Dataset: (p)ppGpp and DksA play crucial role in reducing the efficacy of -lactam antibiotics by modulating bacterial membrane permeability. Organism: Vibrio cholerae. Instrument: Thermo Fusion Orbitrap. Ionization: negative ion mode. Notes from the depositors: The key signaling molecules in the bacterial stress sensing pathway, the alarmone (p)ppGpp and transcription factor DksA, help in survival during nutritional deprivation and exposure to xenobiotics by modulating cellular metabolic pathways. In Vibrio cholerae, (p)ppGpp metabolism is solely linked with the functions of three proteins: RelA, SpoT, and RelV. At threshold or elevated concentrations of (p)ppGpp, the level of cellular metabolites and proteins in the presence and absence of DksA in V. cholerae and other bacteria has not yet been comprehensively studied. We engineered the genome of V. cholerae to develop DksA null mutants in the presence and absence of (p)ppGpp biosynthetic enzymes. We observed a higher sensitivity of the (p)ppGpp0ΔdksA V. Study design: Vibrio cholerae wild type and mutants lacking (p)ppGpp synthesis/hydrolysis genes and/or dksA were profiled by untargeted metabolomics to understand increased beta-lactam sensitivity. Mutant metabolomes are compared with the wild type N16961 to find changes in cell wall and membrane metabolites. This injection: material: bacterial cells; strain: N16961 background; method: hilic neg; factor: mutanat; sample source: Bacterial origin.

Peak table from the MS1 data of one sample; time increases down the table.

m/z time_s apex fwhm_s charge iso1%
394.8783 427 7.9e4 9 - -
688.8096 427 7.4e4 5 - -
340.9276 427 7.3e4 7 - -
158.9699 427 7.2e4 11 - -
574.8187 427 6.4e4 7 - -
378.8646 427 5.9e4 9 - -
238.9940 430 5.3e5 7 - -
336.9711 430 3.8e5 7 1 8
392.9376 430 1.5e5 5 - -
434.9482 430 9.6e4 5 - -
376.9063 430 9.2e4 5 - -
224.9783 430 7.9e4 7 - -
322.9555 430 7.6e4 5 - -
320.9972 432 7.4e5 9 1 9
360.9897 432 3.1e5 5 1 8
278.9866 432 2.5e5 5 - -
442.9927 432 1.6e5 7 - -
306.9816 432 1.2e5 7 - -
426.9615 432 1.0e5 5 - -
112.9854 434 1.9e5 7 - -
124.0014 434 1.6e5 7 - -
508.9645 434 1.2e5 7 - -
388.9845 434 9.7e4 7 - -
166.9836 434 7.9e4 7 - -
119.0168 434 7.5e4 12 - -
179.0380 434 6.7e4 12 - -
227.0049 434 5.8e4 7 - -
116.9723 436 4.1e5 16 - -
140.9954 436 1.8e5 14 - -
140.9997 436 1.3e5 16 - -
118.9694 436 1.2e5 34 - -
248.9970 437 1.8e5 21 - -
127.0011 439 7.7e6 19 1 3
331.0001 439 3.0e5 19 1 7
112.9855 439 2.3e5 9 - -
141.0384 439 1.6e5 9 - -
478.9749 439 1.6e5 19 1 14
396.9719 439 1.2e5 19 - -
532.9831 439 7.9e4 21 - -
263.0127 441 1.8e6 21 1 7
141.4637 441 2.1e5 7 - -
140.5720 441 1.9e5 7 - -
413.0032 441 1.9e5 19 1 18
276.9920 441 1.8e5 19 - -
358.9951 441 1.7e5 19 - -
362.9819 441 1.7e5 19 1 10
141.0321 441 1.6e5 21 - -
280.9788 441 1.5e5 19 - -
844.9645 441 1.5e5 18 1 26
440.9981 441 1.3e5 16 1 15
444.9848 441 1.2e5 18 1 13
762.9615 441 1.1e5 16 1 34
649.9893 441 7.8e4 14 2 53
860.9960 441 7.6e4 18 - -
832.9846 441 7.3e4 12 2 51
143.0231 441 6.2e4 18 - -
669.4795 441 6.2e4 16 - -
743.9732 441 5.9e4 14 - -
751.4826 441 5.6e4 14 2 56
291.0076 442 3.3e6 18 1 7
345.0157 442 2.2e6 19 - -
427.0187 442 1.2e6 18 1 11
509.0218 442 9.5e5 18 1 13
591.0251 442 2.8e5 18 1 15
560.9780 442 2.4e5 18 - -
642.9813 442 2.3e5 16 - -
926.9681 442 2.0e5 14 1 25
668.9777 442 1.9e5 14 1 14
495.0062 442 1.7e5 19 1 10
724.9846 442 1.6e5 18 1 28
141.0007 442 1.5e5 14 - -
806.9875 442 1.4e5 14 1 26
750.9809 442 1.4e5 12 1 23
614.9862 442 1.3e5 19 - -
627.9761 442 1.2e5 18 - -
141.0361 442 1.2e5 12 - -
523.0011 442 1.2e5 18 1 16
778.9926 442 1.2e5 18 - -
608.9896 442 1.2e5 16 1 18
791.9829 442 1.1e5 14 2 62
526.9879 442 1.0e5 18 - -
772.9946 442 9.3e4 12 - -
865.0298 442 9.0e4 14 1 44
914.9867 442 8.7e4 11 - -
140.5736 442 8.4e4 11 3 19
780.5036 442 8.0e4 11 - -
141.4620 442 8.0e4 11 - -
605.0045 442 7.6e4 16 - -
813.9953 442 7.4e4 12 - -
533.9926 442 7.3e4 14 2 33
594.9903 442 7.2e4 16 2 46
702.9709 442 6.9e4 12 2 45
194.9887 442 6.2e4 19 - -
780.0015 444 1.9e5 11 - -
709.9790 444 1.2e5 14 2 51
586.9744 444 9.4e4 16 1 33
731.9924 444 8.9e4 12 2 47
141.0342 444 8.8e4 18 - -
686.0180 444 7.1e4 11 - -
944.0079 444 6.7e4 9 2 84
838.0442 444 6.7e4 7 - -
553.9881 444 6.0e4 16 2 45
843.0161 444 6.0e4 9 - -
141.0168 446 1.0e8 19 1 4
305.0233 446 2.8e7 18 1 9
387.0263 446 2.3e7 16 1 11
223.0201 446 1.6e7 18 1 7
469.0293 446 1.4e7 16 1 13
551.0325 446 9.0e6 12 1 15
633.0355 446 5.2e6 12 1 17
715.0386 446 3.1e6 12 1 17
373.0106 446 3.0e6 18 1 10
455.0137 446 1.9e6 18 1 13
537.0168 446 1.4e6 14 1 14
209.0044 446 1.4e6 19 1 5
656.9969 446 1.3e6 16 1 16
574.9937 446 1.3e6 18 1 13
739.0002 446 1.1e6 12 1 20
797.0421 446 9.5e5 12 1 24
492.9906 446 9.3e5 18 1 11
821.0034 446 8.4e5 12 1 17
619.0199 446 8.1e5 14 1 17
903.0067 446 5.8e5 12 1 25
701.0232 446 5.3e5 14 1 18
879.0454 446 4.3e5 12 1 24
985.0101 446 3.9e5 11 1 24
697.9987 446 2.6e5 12 2 49
615.9955 446 2.4e5 12 - -
783.0265 446 2.0e5 12 1 22
961.0487 446 1.9e5 12 1 30
862.0043 446 1.3e5 11 - -
690.9919 446 1.3e5 14 - -
727.0192 446 1.2e5 11 - -
850.0245 446 1.2e5 11 2 57
768.0211 446 1.1e5 11 - -
888.9910 446 1.1e5 12 1 29
809.0228 446 1.1e5 11 2 54
891.0265 446 1.1e5 9 - -
657.4983 446 9.2e4 12 - -
739.5022 446 8.8e4 11 - -
821.5056 446 8.8e4 9 2 161
616.4971 446 7.5e4 12 - -
873.9856 446 7.3e4 12 2 53
761.0132 446 7.0e4 11 - -
970.9945 446 6.7e4 14 1 41
973.0293 446 6.2e4 7 - -
127.9964 446 6.1e4 19 - -
947.0333 446 5.8e4 12 - -
884.0179 446 5.7e4 7 - -
920.0476 446 5.6e4 11 2 74
410.9875 448 7.5e5 19 1 11
403.0002 448 6.5e5 7 1 11
485.0033 448 5.9e5 7 1 13
567.0064 448 5.5e5 7 1 17
181.0094 448 4.3e5 23 1 5
649.0096 448 4.0e5 7 1 17
116.9723 448 3.1e5 25 - -
731.0130 448 2.4e5 7 1 20
124.0015 448 2.2e5 14 - -
346.0191 448 2.0e5 19 1 22
140.9960 448 1.9e5 9 - -
141.0386 448 1.4e5 11 - -
696.9895 448 1.2e5 18 - -
672.9710 448 1.2e5 9 1 17
813.0160 448 1.2e5 5 1 25
470.9876 448 1.0e5 7 - -
552.9911 448 1.0e5 7 - -
680.9581 448 9.8e4 19 - -
754.9744 448 9.4e4 7 - -
918.9809 448 8.3e4 7 - -
634.9940 448 7.6e4 9 - -
388.9844 448 7.4e4 7 - -
836.9774 448 7.3e4 7 - -
705.9857 448 5.6e4 7 - -
664.9836 448 5.6e4 11 - -
99.0062 450 5.6e5 26 - -
320.9971 450 5.5e5 9 1 9
360.9897 450 1.8e5 9 - -
328.9844 450 1.7e5 23 - -
590.9677 450 1.3e5 9 - -
442.9928 450 1.2e5 7 - -
508.9646 450 1.2e5 9 - -
238.9941 450 1.0e5 9 - -
524.9959 450 7.6e4 9 - -
426.9616 450 6.5e4 12 - -
450.9801 450 6.4e4 23 - -
246.9813 451 2.4e5 7 - -
278.9866 451 1.1e5 11 - -
368.9769 451 5.7e4 7 - -
262.9553 453 7.8e4 21 - -
125.0430 457 6.4e4 9 - -
142.9751 474 1.1e5 467 - -
133.0141 474 6.1e4 19 - -
157.9941 489 5.9e4 35 - -
145.0981 512 4.3e5 12 1 6
133.0141 512 6.5e4 18 - -
96.9696 513 1.8e5 465 - -
173.1043 517 8.0e4 14 1 8
116.9723 605 6.9e4 93 - -
122.0246 609 6.3e4 7 - -
89.0242 634 6.3e4 48 - -
122.0246 636 6.9e4 102 - -
116.9723 711 6.1e4 43 - -
122.0246 719 6.3e4 14 - -
116.9723 734 6.2e4 25 - -
122.0246 738 6.8e4 24 - -
132.9463 748 1.3e5 442 - -
122.0246 757 6.3e4 14 - -
121.0293 761 6.2e4 189 - -
98.9667 775 5.8e4 47 - -
122.0246 778 6.4e4 12 - -
116.9723 784 5.7e4 42 - -
201.0255 792 6.8e4 286 - -
122.0246 798 7.0e4 63 - -
116.9723 848 5.6e4 44 - -
155.0016 877 1.0e5 469 - -
116.9723 903 5.6e4 35 - -
122.0246 915 7.3e4 74 - -
89.0242 915 6.8e4 267 - -
122.0246 920 6.6e4 14 - -
101.0242 955 5.7e4 95 - -
96.9696 961 1.5e5 411 - -
122.0246 964 7.1e4 56 - -
89.0242 966 7.1e4 269 - -
201.0255 971 6.2e4 233 - -
217.0031 1018 1.3e5 573 - -
101.0242 1032 5.6e4 17 - -
101.0242 1138 6.1e4 47 - -
122.0246 1141 7.2e4 183 - -
101.0242 1143 6.2e4 34 - -
297.1531 1164 3.1e5 9 1 16
265.1481 1164 6.6e4 11 1 13
311.1688 1166 9.9e5 9 1 19
325.1845 1168 8.2e5 9 1 21
279.2331 1168 1.2e5 9 1 21
255.2331 1169 1.1e6 12 1 16
281.2488 1169 2.0e5 9 1 20
339.2001 1169 1.7e5 11 1 21
283.2644 1171 9.4e5 12 1 19
227.0049 1171 1.1e5 670 - -
166.9836 1173 1.4e5 679 - -
155.0016 1178 1.4e5 373 1 3
134.8945 1196 6.9e4 67 - -
121.0293 1198 6.6e4 173 - -
98.9667 1247 6.0e4 175 - -
134.8945 1253 5.8e4 62 - -
101.0606 1276 6.1e4 92 - -
135.9208 1279 5.9e4 46 - -
92.9278 1301 7.2e4 62 - -
101.0606 1302 6.8e4 43 - -
135.9208 1304 6.6e4 62 - -
144.1109 1313 6.0e4 172 1 5
197.8079 1322 8.8e4 73 - -
195.8108 1336 7.0e4 76 - -
94.9249 1338 5.6e4 94 - -
135.9208 1357 5.9e4 27 - -
94.9249 1357 5.9e4 25 - -
